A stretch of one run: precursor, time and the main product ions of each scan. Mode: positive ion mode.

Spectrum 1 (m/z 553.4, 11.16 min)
#m/z (Th)	rel_int
497.3	1000
498.3	287
550.6	198
508.5	111
441.2	109
254.3	80
553.4	71
551.6	68
499.3	66
159.0	65
509.5	60
216.9	57
226.9	51
270.3	51
200.9	43
266.0	43
327.9	42
500.3	41
510.7	40
494.5	37
348.0	37
482.6	37
550.5	36
77.0	35
125.1	35
282.3	35
492.8	35
497.4	35

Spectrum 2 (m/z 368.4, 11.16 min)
#m/z (Th)	rel_int
368.4	1000
282.3	687
326.3	554
368.4	240
283.3	233
308.3	178
327.4	102
184.9	97
324.3	82
240.5	80
349.3	80
137.1	70
328.4	70
144.3	67
149.9	67
144.1	65
209.5	64
253.9	62
312.3	62
110.7	60
281.8	60
323.5	60
259.8	59

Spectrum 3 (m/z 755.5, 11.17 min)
#m/z (Th)	rel_int
711.4	1000
712.4	572
710.4	344
713.4	177
714.4	55
695.3	45
696.3	31

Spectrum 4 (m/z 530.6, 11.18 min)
#m/z (Th)	rel_int
530.5	1000
226.9	371
129.0	101
528.5	101
97.1	84
159.0	82
523.8	82
138.1	81
527.5	76
530.6	76
497.8	73
362.9	71
498.7	71
130.0	68
385.3	68
530.3	68
99.6	65
248.9	63
320.0	63
395.2	63
245.1	62
123.6	57
294.9	57
530.4	49

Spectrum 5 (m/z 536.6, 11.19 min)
#m/z (Th)	rel_int
536.6	1000
159.0	132
533.3	125
533.8	99
256.3	98
534.3	97
465.8	90
534.6	90
284.3	87
534.9	85
228.2	83
533.6	80
336.9	78
534.0	74
431.2	71
404.9	69
533.9	67
227.0	66
231.1	64
122.1	63
255.3	63
131.0	62
285.3	62
146.1	59
176.4	59
372.2	59
354.4	57
381.8	57

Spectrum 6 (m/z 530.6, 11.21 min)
#m/z (Th)	rel_int
530.5	1000
227.0	256
528.5	110
530.4	75
159.0	74
362.9	57
195.9	52
302.1	49
185.0	48
516.2	48
292.6	46
242.9	45
469.5	45
500.8	45
344.4	44
495.1	44
530.7	44
498.9	42
528.4	42
219.2	41
352.7	38
326.9	37
425.9	37
463.2	37
530.5	37
285.8	35
484.3	35

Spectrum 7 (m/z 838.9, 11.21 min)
#m/z (Th)	rel_int
227.0	1000
566.9	456
498.9	253
362.9	215
159.0	195
702.9	188
568.9	187
634.9	166
430.9	132
499.9	121
228.0	120
838.6	114
770.9	113
838.5	113
800.3	111
798.3	106
388.9	90
438.5	90
637.0	88
437.2	86
838.8	86
184.4	85
367.1	83
375.2	83
499.0	81
510.8	81
618.7	79
226.3	77

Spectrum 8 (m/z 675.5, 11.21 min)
#m/z (Th)	rel_int
675.4	1000
227.0	270
159.0	222
675.5	220
404.9	114
675.6	114
386.4	108
228.0	104
404.9	104
507.1	100
378.9	98
472.9	96
522.6	96
647.9	96
671.4	94
640.0	91
673.4	91
640.9	89
184.0	87
349.2	87
381.1	87
419.2	87
454.0	87
139.8	85
263.1	85
668.9	85
142.1	83
135.0	79

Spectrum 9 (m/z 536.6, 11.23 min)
#m/z (Th)	rel_int
536.6	1000
284.3	264
256.3	142
226.9	107
266.0	100
229.1	97
520.6	94
534.5	89
469.9	87
536.7	87
534.8	84
495.5	79
466.3	77
471.8	77
116.1	76
376.4	76
266.0	73
282.3	73
403.0	73
489.8	73
340.9	71
184.9	68
363.9	68
453.8	66
478.6	66
517.3	64
333.0	63
410.3	63

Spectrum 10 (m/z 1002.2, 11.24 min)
#m/z (Th)	rel_int
494.6	1000
227.0	362
495.6	259
362.9	153
496.6	151
430.9	119
566.9	114
702.9	106
149.0	91
326.2	88
759.0	88
838.8	86
389.9	85
159.0	83
352.2	81
770.8	81
455.5	80
228.0	78
431.9	78
600.8	78
337.0	77
424.2	75
508.5	75
970.4	75
488.9	73
933.9	73
864.9	72
897.8	70

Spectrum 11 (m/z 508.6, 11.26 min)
#m/z (Th)	rel_int
508.5	1000
256.3	82
285.3	61
284.3	53
506.6	53
371.2	49
439.1	49
506.2	48
508.5	38
271.1	27
388.9	27
239.2	27
508.3	26
86.1	25
208.1	24
252.9	24
369.4	24
505.3	24
242.9	23
285.3	23
306.9	23
230.9	23
282.3	23
422.4	23
238.3	22
374.9	22
505.5	22
256.3	22

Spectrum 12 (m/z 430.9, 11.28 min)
#m/z (Th)	rel_int
227.0	1000
159.0	160
228.0	70
429.3	49
252.9	38
91.0	37
428.7	34

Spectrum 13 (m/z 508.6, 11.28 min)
#m/z (Th)	rel_int
508.5	1000
256.3	93
439.1	40
284.3	33
285.3	25
469.3	25
436.9	22
221.6	21
371.2	19
508.7	18
298.3	18
302.5	18
226.9	17
508.3	17
312.3	17
326.1	17
392.2	17
113.1	16
163.0	16
326.3	16
286.9	16
414.4	16
155.2	16
196.7	16
445.1	16
141.7	15
235.5	15
508.5	15

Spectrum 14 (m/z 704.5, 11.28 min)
#m/z (Th)	rel_int
704.4	1000
227.0	872
430.9	709
345.2	485
159.0	412
289.1	374
401.2	310
346.2	274
362.9	253
147.1	207
498.9	173
669.5	150
361.1	139
431.9	139
566.9	139
290.1	135
401.9	132
704.5	128
701.4	118
148.1	111
96.9	109
363.9	107
348.1	103
669.5	100
253.1	98
363.0	96
701.4	96
421.2	94

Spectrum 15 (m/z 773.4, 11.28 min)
#m/z (Th)	rel_int
773.4	1000
227.0	685
473.1	547
498.9	374
430.9	334
159.0	328
417.0	321
362.9	272
634.9	270
566.9	200
229.0	155
294.9	153
499.0	151
147.1	134
474.1	134
211.0	128
431.9	128
418.0	125
289.1	123
345.2	123
702.9	123
360.9	119
174.2	113
770.8	109
119.1	106
159.0	104
189.2	104
346.2	100

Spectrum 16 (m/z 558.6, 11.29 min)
#m/z (Th)	rel_int
558.6	1000
556.5	104
435.4	97
524.3	90
218.9	88
525.3	85
555.3	83
556.2	79
226.9	76
456.3	76
336.9	74
421.4	72
162.9	70
294.9	70
352.9	70
422.8	70
87.7	69
316.2	69
358.1	69
509.3	69
558.5	69
354.9	67
423.9	67
493.2	67
201.0	65
439.3	65
177.0	63
164.5	62

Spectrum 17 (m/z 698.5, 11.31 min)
#m/z (Th)	rel_int
227.0	1000
566.9	628
498.9	310
430.9	306
352.9	214
159.0	172
362.9	172
698.5	162
311.3	160
634.9	145
336.9	110
696.0	110
214.2	108
227.9	100
267.0	100
494.9	89
676.8	89
283.1	87
696.7	87
74.6	85
278.2	85
110.5	83
611.9	83
371.2	81
443.8	81
518.9	81
559.9	79
364.9	77

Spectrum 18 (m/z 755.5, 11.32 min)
#m/z (Th)	rel_int
711.4	1000
712.4	471
710.4	338
713.4	153
695.3	52
696.3	39
714.4	33

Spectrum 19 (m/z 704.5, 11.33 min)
#m/z (Th)	rel_int
227.0	1000
704.4	904
430.9	798
362.9	381
498.9	232
345.2	205
159.0	199
401.2	157
431.9	141
147.1	130
669.5	115
305.1	108
361.1	105
566.9	102
294.9	95
289.1	94
701.4	78
494.6	76
292.0	68
432.9	59
402.2	58
206.2	52
457.3	52
430.8	51
568.9	50
107.6	47
205.2	47
294.9	46

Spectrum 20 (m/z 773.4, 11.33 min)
#m/z (Th)	rel_int
773.4	1000
227.0	508
498.9	476
417.0	296
430.9	295
473.1	252
566.9	213
362.9	197
634.9	169
294.9	121
499.9	111
361.0	103
159.0	102
771.5	101
242.9	96
709.4	94
287.1	86
702.9	86
474.1	84
345.2	74
148.1	72
624.7	72
144.7	71
442.3	71
607.2	71
431.0	68
87.4	67
773.6	66

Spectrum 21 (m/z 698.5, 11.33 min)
#m/z (Th)	rel_int
227.0	1000
430.9	534
698.5	520
566.9	324
362.9	190
634.9	116
498.9	110
294.9	97
698.2	85
363.0	80
322.8	74
490.8	74
228.0	71
431.9	71
448.9	71
293.0	69
159.0	68
361.2	66
670.0	66
473.8	65
425.1	62
525.5	62
396.9	60
342.8	59
568.1	59
420.9	57
447.9	57
698.8	57

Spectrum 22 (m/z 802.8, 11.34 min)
#m/z (Th)	rel_int
227.0	1000
159.0	368
362.9	267
498.9	263
228.0	132
294.9	128
430.9	119
566.9	115
709.4	114
270.3	112
345.7	106
634.9	106
668.0	106
464.9	103
636.9	101
515.9	97
163.0	94
354.9	92
206.1	90
800.9	86
761.5	85
669.2	81
362.8	79
668.2	79
146.1	76
306.9	76
402.4	76
297.0	74

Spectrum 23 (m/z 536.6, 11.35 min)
#m/z (Th)	rel_int
536.6	1000
284.3	102
492.5	75
520.5	69
533.8	69
471.8	68
534.6	68
489.8	66
469.3	65
336.9	60
227.0	57
232.1	54
256.3	52
532.9	52
439.5	48
159.0	46
532.6	46
533.3	46
284.3	44
154.2	43
430.9	42
504.3	42
254.3	41
340.4	40
534.3	40
518.0	39
299.3	39
266.3	38

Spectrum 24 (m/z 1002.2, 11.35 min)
#m/z (Th)	rel_int
494.6	1000
495.6	335
227.0	322
702.9	150
362.9	117
294.9	68
524.8	64
430.9	59
496.6	56
568.9	56
228.0	53
495.6	52
348.3	51
521.9	51
802.8	51
205.1	50
77.8	49
292.9	49
403.1	49
263.1	48
494.2	48
897.4	48
309.2	47
901.2	47
118.9	46
463.8	45
515.9	45
919.7	45

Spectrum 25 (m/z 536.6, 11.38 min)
#m/z (Th)	rel_int
536.6	1000
534.6	78
533.3	68
534.3	57
284.3	54
159.0	50
269.0	49
533.8	49
270.3	43
494.5	42
469.3	39
534.9	38
536.4	37
489.8	36
492.5	36
503.3	34
430.9	31
536.8	31
282.3	30
400.9	30
450.5	30
454.9	30
134.1	29
283.3	29
353.8	29
200.9	28
337.0	28
256.3	28

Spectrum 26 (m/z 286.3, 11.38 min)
#m/z (Th)	rel_int
286.3	1000
284.3	295
284.3	152
70.7	97
216.9	77
204.9	66

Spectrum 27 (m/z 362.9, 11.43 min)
#m/z (Th)	rel_int
159.0	1000
227.0	796
361.2	98
363.2	92
361.1	63
191.9	48
196.9	47
67.2	45
361.2	43
271.9	42
112.7	41
75.8	41
263.1	41
122.1	38
219.7	38
362.7	37
363.2	36
91.0	35
135.1	35
363.2	34
222.5	33
294.9	33
218.2	33
337.1	33
363.3	33
195.1	32
293.2	32
220.5	31

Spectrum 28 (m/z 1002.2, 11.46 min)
#m/z (Th)	rel_int
494.6	1000
495.6	661
227.0	574
496.6	254
362.9	131
914.8	103
770.8	89
110.6	77
456.8	74
508.5	73
923.8	71
371.1	68
770.9	68
201.0	62
351.6	62
363.0	62
626.9	62
906.8	62
227.9	61
368.4	61
493.5	61
692.7	61
293.0	59
462.3	59
534.5	59
660.8	59
323.2	58
528.9	58

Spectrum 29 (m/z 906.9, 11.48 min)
#m/z (Th)	rel_int
226.9	1000
770.8	196
566.9	186
702.9	182
159.0	163
634.9	160
362.9	151
430.9	96
772.9	77
771.8	68
431.9	64
608.9	64
438.5	62
498.9	61
362.7	58
293.0	57
46.7	55
214.6	53
217.1	53
838.8	53
439.5	52
770.9	52
904.8	52
281.2	51
296.0	51
366.8	51
638.8	51
839.5	51

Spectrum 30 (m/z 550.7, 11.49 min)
#m/z (Th)	rel_int
508.5	1000
550.6	499
509.5	242
254.3	172
547.7	117
547.3	115
284.3	113
277.2	106
190.0	104
215.1	100
284.8	100
345.2	100
514.8	98
550.3	98
253.3	91
464.5	91
452.5	89
241.3	83
384.4	83
548.3	83
462.8	81
547.4	81
548.6	81
208.9	79
279.0	79
329.2	79
541.2	79
268.3	76

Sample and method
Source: Cyanobacteria
Mass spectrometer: maXis
Preparation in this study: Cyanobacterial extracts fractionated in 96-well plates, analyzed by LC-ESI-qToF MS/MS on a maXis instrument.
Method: LC-ESI-qToF MS/MS, maXis
Study: Cyanobacteria
